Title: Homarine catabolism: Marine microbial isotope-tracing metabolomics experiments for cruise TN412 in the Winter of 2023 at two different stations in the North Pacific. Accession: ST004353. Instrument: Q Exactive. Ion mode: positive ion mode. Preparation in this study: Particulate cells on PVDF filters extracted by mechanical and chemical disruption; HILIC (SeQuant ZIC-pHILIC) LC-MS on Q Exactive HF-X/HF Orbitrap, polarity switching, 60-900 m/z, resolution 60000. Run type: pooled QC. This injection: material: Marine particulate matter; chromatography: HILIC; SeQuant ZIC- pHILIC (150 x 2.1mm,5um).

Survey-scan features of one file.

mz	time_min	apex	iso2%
873.076	11.24	2.5e5	-
713.067	11.26	9.9e6	81
711.070	11.26	8.2e6	-
717.061	11.26	4.5e6	42
709.073	11.26	4.0e6	-
446.054	11.26	1.1e6	-
499.057	11.26	1.0e6	-
444.057	11.26	9.7e5	-
707.076	11.26	9.6e5	-
553.059	11.26	8.4e5	-
177.044	11.26	8.2e5	-
554.057	11.26	7.8e5	-
497.060	11.26	7.7e5	-
448.051	11.26	7.3e5	-
336.053	11.26	7.0e5	-
721.055	11.26	5.8e5	-
555.056	11.26	5.2e5	-
391.053	11.26	4.4e5	-
550.063	11.26	4.3e5	-
605.063	11.26	4.3e5	-
660.064	11.26	3.6e5	84
283.050	11.26	3.4e5	-
606.062	11.26	2.8e5	-
874.074	11.26	2.7e5	-
609.057	11.26	2.7e5	-
395.048	11.26	2.6e5	-
875.073	11.26	2.6e5	-
252.144	11.27	4.6e6	1
338.050	11.27	1.4e6	-
552.060	11.27	9.8e5	-
501.054	11.27	7.7e5	-
285.047	11.27	5.0e5	-
83.061	11.27	4.4e5	-
607.060	11.27	4.3e5	-
287.044	11.27	3.5e5	-
556.054	11.27	3.4e5	-
442.060	11.27	3.3e5	-
179.041	11.29	8.2e5	-
181.038	11.29	2.6e5	-
340.047	11.30	1.2e6	-
342.044	11.30	4.8e5	-
393.051	11.30	4.7e5	-
658.067	11.30	3.4e5	-
450.048	11.30	2.9e5	-
710.071	11.32	5.4e5	-
503.051	11.32	3.9e5	-
92.037	11.42	5.9e5	-
176.092	11.43	1.0e6	6
181.109	11.43	7.8e5	6
120.066	11.43	7.4e5	-
239.139	11.43	3.5e5	-
347.145	11.43	3.3e5	-
90.092	11.45	9.6e5	-
80.948	11.45	3.0e5	-
179.074	11.48	4.8e6	5
117.055	11.48	4.5e5	-
338.342	11.49	6.5e5	-
83.061	11.51	4.7e5	-
97.992	11.53	4.6e5	-
245.113	11.54	4.0e6	-
269.105	11.54	7.6e5	4
128.954	11.54	4.5e5	-
114.092	11.54	4.0e5	-
190.107	11.54	3.4e5	-
139.018	11.54	3.4e5	-
90.055	11.56	3.2e5	-
193.053	11.62	3.2e6	5
132.077	11.62	1.6e6	-
280.092	11.65	2.9e5	-
258.110	11.67	3.0e6	2
90.056	11.67	1.6e6	-
62.061	11.68	7.0e5	-
104.071	11.70	2.0e6	-
156.077	11.70	1.5e6	-
110.072	11.70	5.6e5	-
367.094	11.78	1.2e6	-
309.041	11.78	4.1e5	-
234.077	11.79	6.4e5	-
206.102	11.81	5.0e5	-
275.071	11.89	8.8e5	5
130.047	11.89	6.0e5	-
126.022	11.89	4.8e5	5
104.107	11.89	3.0e5	-
303.119	11.91	2.5e5	-
209.048	11.95	3.3e6	4
128.954	11.97	4.0e5	-
282.118	12.06	5.1e5	-
313.051	12.09	4.0e5	-
286.113	12.11	2.5e6	3
307.043	12.11	7.6e5	-
147.076	12.12	6.7e6	1
291.069	12.12	3.4e6	2
84.045	12.12	1.0e6	3
148.074	12.12	4.8e5	7
152.093	12.12	2.6e5	-
130.050	12.14	4.0e6	1
333.129	12.14	2.5e6	2
114.092	12.14	4.3e5	-
169.058	12.14	3.3e5	-
83.061	12.15	7.6e5	-
